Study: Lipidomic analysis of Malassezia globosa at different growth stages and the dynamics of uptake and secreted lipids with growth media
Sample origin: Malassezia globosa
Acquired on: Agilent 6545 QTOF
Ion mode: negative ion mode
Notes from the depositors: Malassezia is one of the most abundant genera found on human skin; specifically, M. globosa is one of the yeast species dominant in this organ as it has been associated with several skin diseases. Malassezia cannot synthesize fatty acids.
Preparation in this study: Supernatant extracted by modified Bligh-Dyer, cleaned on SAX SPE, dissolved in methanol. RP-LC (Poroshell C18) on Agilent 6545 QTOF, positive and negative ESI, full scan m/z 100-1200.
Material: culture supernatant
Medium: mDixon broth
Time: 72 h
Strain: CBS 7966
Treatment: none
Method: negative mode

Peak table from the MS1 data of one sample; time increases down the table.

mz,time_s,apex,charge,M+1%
221.024,102,1.1e3,-,-
203.016,102,1.5e3,-,-
220.028,104,1.2e3,-,-
1055.867,104,1.0e3,-,-
171.832,105,1.2e3,-,-
179.014,105,1.0e3,-,-
172.830,106,2.1e3,-,-
174.024,106,9.2e2,-,-
155.874,106,1.7e3,-,-
497.314,107,1.6e3,-,-
130.996,107,9.7e2,-,-
121.040,107,1.1e3,-,-
107.025,108,1.6e3,-,-
116.026,108,1.3e3,-,-
607.351,108,9.4e2,1,62
449.328,109,1.3e3,-,-
203.019,109,9.2e2,-,-
1053.870,109,9.3e2,-,-
132.013,110,1.6e3,-,-
161.004,110,1.1e3,-,-
157.872,110,1.1e3,-,-
127.897,110,9.2e2,-,-
225.795,111,1.3e3,-,-
105.017,111,9.3e2,-,-
113.002,111,9.6e2,-,-
339.201,112,1.8e3,-,-
427.263,112,1.4e3,1,38
805.562,112,1.7e3,1,73
479.302,112,1.6e3,1,46
438.334,112,1.2e3,-,-
265.150,112,1.1e3,-,-
434.298,112,9.4e2,-,-
265.148,113,1.2e3,-,-
293.179,113,1.5e3,-,-
315.255,113,1.4e3,-,-
478.305,113,1.2e3,-,-
305.105,113,1.5e3,-,-
459.274,113,1.1e3,-,-
114.936,113,9.6e2,-,-
447.313,115,1.9e3,-,-
220.027,117,1.1e3,-,-
179.014,117,9.6e2,-,-
163.908,117,9.4e2,-,-
223.798,118,1.4e3,-,-
177.017,118,1.4e3,-,-
123.012,121,1.6e3,-,-
529.306,121,1.3e3,-,-
485.283,121,1.0e3,-,-
541.301,121,9.4e2,-,-
508.294,121,1.9e3,-,-
1213.820,121,1.8e3,-,-
1219.835,121,1.6e3,-,-
713.521,121,1.6e3,1,43
542.297,121,1.6e3,1,41
850.572,121,1.5e3,-,-
689.447,121,1.5e3,1,46
477.286,121,1.4e3,-,-
499.292,121,1.3e3,-,-
1215.823,121,1.1e3,-,-
470.273,121,9.4e2,-,-
104.998,121,9.3e2,-,-
489.304,122,2.1e3,1,44
1182.860,122,2.1e3,-,-
853.576,122,2.1e3,-,-
504.301,122,1.8e3,-,-
425.260,122,1.7e3,-,-
448.309,122,1.6e3,1,32
509.291,122,1.6e3,1,45
525.289,122,1.5e3,-,-
527.300,122,1.5e3,-,-
1252.867,122,1.3e3,-,-
441.255,122,1.2e3,-,-
554.300,122,1.1e3,-,-
368.246,122,1.1e3,-,-
323.170,122,1.1e3,-,-
831.558,122,1.0e3,1,72
239.096,122,9.7e2,-,-
841.618,122,9.7e2,-,-
537.290,122,9.3e2,-,-
489.185,122,2.4e3,1,35
852.570,122,2.2e3,-,-
851.570,122,2.1e3,-,-
533.293,122,1.9e3,1,47
1253.864,122,1.9e3,1,76
491.212,122,1.6e3,-,-
879.581,122,1.3e3,-,-
555.298,122,1.3e3,-,-
1209.853,122,1.3e3,1,75
524.291,122,1.1e3,-,-
521.292,122,1.1e3,-,-
777.541,122,9.7e2,-,-
838.586,122,2.4e3,1,78
498.290,122,2.4e3,-,-
826.590,122,2.0e3,-,-
553.297,122,1.9e3,-,-
549.303,122,1.7e3,-,-
835.575,122,1.3e3,1,62
515.306,122,1.2e3,-,-
577.303,122,1.1e3,-,-
469.285,122,1.1e3,-,-
527.152,122,1.0e3,-,-
532.297,122,9.4e2,-,-
381.233,122,2.2e3,1,34
321.211,122,2.1e3,-,-
462.292,122,1.5e3,-,-
1214.823,122,1.5e3,-,-
548.307,122,1.4e3,-,-
511.296,122,1.2e3,-,-
880.582,122,1.2e3,-,-
1628.090,122,1.2e3,1,95
395.264,122,1.0e3,-,-
115.921,122,9.8e2,-,-
854.582,122,9.5e2,-,-
457.274,123,2.3e3,1,25
303.201,123,1.8e3,1,26
1220.839,123,1.6e3,1,45
849.570,123,1.3e3,-,-
881.581,123,1.2e3,-,-
381.248,123,1.2e3,-,-
405.278,123,1.2e3,-,-
526.301,123,1.1e3,-,-
382.259,123,1.0e3,-,-
497.294,123,1.0e3,-,-
488.307,123,9.5e2,-,-
805.986,123,9.1e2,-,-
341.202,123,1.3e3,-,-
667.463,123,1.2e3,-,-
422.232,123,1.0e3,-,-
525.153,123,9.3e2,-,-
133.009,123,2.4e3,-,-
518.350,123,1.3e3,-,-
369.267,123,1.2e3,-,-
476.264,124,1.7e3,-,-
449.245,124,1.6e3,-,-
397.229,124,1.5e3,-,-
852.598,124,1.4e3,-,-
853.602,124,1.3e3,-,-
450.246,124,1.2e3,-,-
523.303,124,1.0e3,-,-
113.002,125,9.2e2,-,-
343.287,125,1.0e3,-,-
241.181,126,9.7e2,-,-
431.302,126,2.0e3,-,-
182.989,126,1.0e3,-,-
114.936,127,1.1e3,-,-
109.041,127,2.0e3,-,-
130.997,129,9.4e2,-,-
447.313,129,1.4e3,-,-
221.025,132,1.2e3,-,-
121.041,134,1.2e3,-,-
955.971,134,1.9e3,-,-
449.329,135,1.7e3,1,40
218.032,136,1.1e3,-,-
219.029,136,1.0e3,-,-
174.956,137,9.1e2,-,-
243.197,137,1.7e3,-,-
284.268,137,1.0e3,-,-
249.020,140,1.0e3,-,-
175.022,141,1.0e3,-,-
169.834,142,2.2e3,-,-
119.025,142,1.6e3,-,-
271.229,145,1.9e3,-,-
243.197,145,1.3e3,-,-
155.874,146,1.3e3,-,-
983.994,149,1.0e3,-,-
334.240,150,9.7e2,-,-
104.021,151,9.6e2,-,-
1055.866,151,1.1e3,-,-
116.026,152,1.6e3,-,-
202.020,153,1.9e3,-,-
223.798,154,2.0e3,-,-
177.016,154,1.4e3,-,-
311.243,154,1.2e3,-,-
180.924,154,1.1e3,-,-
132.013,154,1.8e3,-,-
895.607,154,1.1e3,1,58
838.584,154,1.1e3,1,82
419.281,155,1.2e3,-,-
130.996,155,1.0e3,-,-
146.965,156,1.2e3,-,-
157.872,159,1.1e3,-,-
220.027,160,1.2e3,-,-
311.169,161,2.0e3,-,-
243.198,161,1.5e3,-,-
249.020,162,1.0e3,-,-
251.202,162,2.5e3,-,-
146.963,163,1.1e3,-,-
221.800,163,1.3e3,-,-
187.003,164,1.0e3,-,-
310.239,165,1.8e3,1,30
221.023,165,1.2e3,-,-
293.213,165,1.0e3,-,-
157.015,166,1.4e3,-,-
182.988,166,9.3e2,-,-
176.020,167,1.2e3,-,-
219.029,167,1.0e3,-,-
248.024,167,1.1e3,-,-
955.971,169,1.7e3,-,-
127.897,169,9.9e2,-,-
360.255,170,9.2e2,-,-
225.795,171,1.0e3,-,-
293.178,172,1.3e3,-,-
463.289,172,1.4e3,-,-
384.256,173,1.3e3,-,-
455.258,173,1.0e3,-,-
839.570,173,9.3e2,1,77
218.031,176,1.0e3,-,-
129.021,177,1.1e3,-,-
109.041,178,1.4e3,-,-
174.008,178,1.0e3,-,-
249.022,178,1.1e3,-,-
220.027,178,1.1e3,-,-
157.016,179,1.3e3,-,-
114.936,179,1.1e3,-,-
1053.867,180,1.0e3,-,-
130.997,180,1.0e3,-,-
797.559,180,1.0e3,-,-
361.259,181,1.3e3,-,-
107.025,182,1.4e3,-,-
219.029,182,9.5e2,-,-
264.966,182,9.5e2,-,-
171.832,182,1.8e3,-,-
220.027,183,1.2e3,-,-
369.278,183,1.2e3,-,-
106.041,184,1.4e3,-,-
855.583,184,9.8e2,-,-
342.266,185,1.1e3,-,-
116.026,185,1.4e3,-,-
854.580,185,1.6e3,-,-
179.014,186,9.7e2,-,-
161.004,186,9.5e2,-,-
121.041,188,1.0e3,-,-
433.297,188,9.6e2,-,-
219.029,189,1.0e3,-,-
180.923,190,1.0e3,-,-
257.213,191,1.2e3,-,-
263.035,193,9.4e2,-,-
326.189,193,1.0e3,-,-
249.021,194,1.0e3,-,-
221.800,195,1.2e3,-,-
336.256,195,1.7e3,-,-
221.024,195,1.0e3,-,-
146.965,196,1.0e3,-,-
174.024,196,9.1e2,-,-
105.017,197,1.2e3,-,-
269.213,197,1.0e3,-,-
297.244,197,1.0e3,-,-
104.997,197,9.5e2,-,-
324.256,198,2.3e3,-,-
386.271,199,2.5e3,-,-
387.275,200,1.2e3,-,-
116.026,200,1.3e3,-,-
107.025,200,1.8e3,-,-
163.908,200,9.9e2,-,-
291.197,201,2.4e3,1,31
157.872,201,1.2e3,-,-
167.837,202,1.7e3,-,-
248.024,202,1.3e3,-,-
155.874,202,1.2e3,-,-
295.229,203,1.3e3,-,-
121.041,203,1.0e3,-,-
207.010,204,1.0e3,-,-
421.297,205,1.6e3,-,-
177.018,205,1.1e3,-,-
182.989,205,9.3e2,-,-
175.003,206,1.9e3,-,-
107.026,206,1.3e3,-,-
247.025,206,1.0e3,-,-
175.021,206,1.2e3,-,-
375.292,207,1.0e3,-,-
395.294,210,1.1e3,-,-
113.003,210,9.2e2,-,-
129.021,211,1.0e3,-,-
130.996,213,1.6e3,-,-
221.800,213,1.3e3,-,-
202.019,213,2.4e3,-,-
368.282,213,1.1e3,-,-
336.256,214,2.3e3,1,24
127.897,215,9.3e2,-,-
174.828,216,2.0e3,-,-
220.027,216,1.2e3,-,-
284.269,216,9.1e2,-,-
160.008,216,9.5e2,-,-
177.017,217,1.2e3,-,-
104.997,218,9.9e2,-,-
255.233,220,1.0e3,-,-
363.275,220,9.9e2,-,-
362.271,220,2.0e3,-,-
107.025,221,1.4e3,-,-
105.018,222,1.2e3,-,-
182.988,222,9.2e2,-,-
113.002,222,1.0e3,-,-
114.936,223,1.1e3,-,-
473.097,224,1.3e3,-,-
106.041,224,9.4e2,-,-
397.234,225,1.3e3,-,-
625.519,225,2.5e3,-,-
375.251,225,1.7e3,1,26
313.278,225,1.4e3,-,-
426.266,225,1.4e3,-,-
426.250,225,1.3e3,-,-
475.095,225,1.3e3,-,-
268.266,225,1.2e3,-,-
356.263,225,2.1e3,-,-
338.252,225,1.9e3,1,32
425.269,225,1.2e3,-,-
119.025,225,1.0e3,-,-
399.274,225,9.5e2,-,-
400.270,226,1.7e3,-,-
348.232,226,1.4e3,1,27
565.303,226,1.1e3,-,-
380.243,226,1.0e3,-,-
109.041,227,1.6e3,-,-
157.015,227,1.4e3,-,-
293.178,227,9.2e2,-,-
180.923,230,1.0e3,-,-
219.030,231,1.5e3,-,-
161.004,232,1.2e3,-,-
121.041,232,9.9e2,-,-
295.229,233,2.3e3,1,27
175.004,234,1.3e3,-,-
233.009,234,1.2e3,-,-
284.268,235,9.2e2,-,-
175.004,238,1.2e3,-,-
182.988,239,1.0e3,-,-
160.008,239,9.8e2,-,-
879.612,240,1.5e3,1,55
121.041,240,1.0e3,-,-
220.027,240,1.3e3,-,-
201.023,241,1.5e3,-,-
174.025,241,1.0e3,-,-
1055.866,243,9.3e2,-,-
473.284,243,1.5e3,1,45
187.004,243,1.2e3,-,-
104.997,243,9.8e2,-,-
119.025,244,1.0e3,-,-
255.234,245,1.0e3,-,-
176.020,245,1.3e3,-,-
293.179,245,1.1e3,-,-
384.243,246,1.9e3,-,-
385.240,246,2.1e3,-,-
297.225,247,1.4e3,-,-
387.238,247,1.5e3,-,-
386.242,247,1.1e3,-,-
105.017,247,1.2e3,-,-
343.231,248,1.4e3,-,-
191.016,251,9.5e2,-,-
315.256,253,2.0e3,1,26
157.015,254,1.5e3,-,-
109.041,254,1.5e3,-,-
220.027,254,1.2e3,-,-
499.114,255,1.2e3,-,-
374.248,255,1.1e3,-,-
406.259,255,1.1e3,1,44
423.249,255,1.3e3,-,-
180.923,255,1.2e3,-,-
677.550,255,9.5e2,-,-
426.286,256,1.0e3,-,-
401.267,256,1.3e3,-,-
161.004,256,1.0e3,-,-
382.279,256,1.6e3,-,-
105.018,256,9.8e2,-,-
340.277,257,1.8e3,-,-
219.029,257,1.3e3,-,-
129.021,258,1.2e3,-,-
247.024,258,1.2e3,-,-
221.024,258,1.1e3,-,-
104.997,258,1.0e3,-,-
146.966,259,1.3e3,-,-
119.025,259,1.2e3,-,-
149.004,261,9.1e2,-,-
403.308,262,1.7e3,1,42
179.015,264,1.1e3,-,-
223.798,265,1.9e3,-,-
965.916,265,9.1e2,-,-
248.024,267,1.4e3,-,-
174.024,268,1.0e3,-,-
186.008,270,9.4e2,-,-
201.023,272,1.3e3,-,-
220.028,273,1.4e3,-,-
121.041,273,9.4e2,-,-
246.027,275,1.1e3,-,-
107.026,275,1.4e3,-,-
225.796,275,1.1e3,-,-
839.588,276,2.4e3,1,36
141.020,277,9.2e2,-,-
182.988,278,1.2e3,-,-
247.024,278,1.3e3,-,-
116.026,279,1.3e3,-,-
177.017,280,1.1e3,-,-
221.025,280,1.1e3,-,-
284.268,283,9.8e2,-,-
174.828,283,1.5e3,-,-
225.796,284,1.1e3,-,-
119.026,284,1.3e3,-,-
107.025,287,1.6e3,-,-
105.017,288,1.0e3,-,-
149.005,288,9.3e2,-,-
263.036,288,1.1e3,-,-
955.971,290,2.1e3,-,-
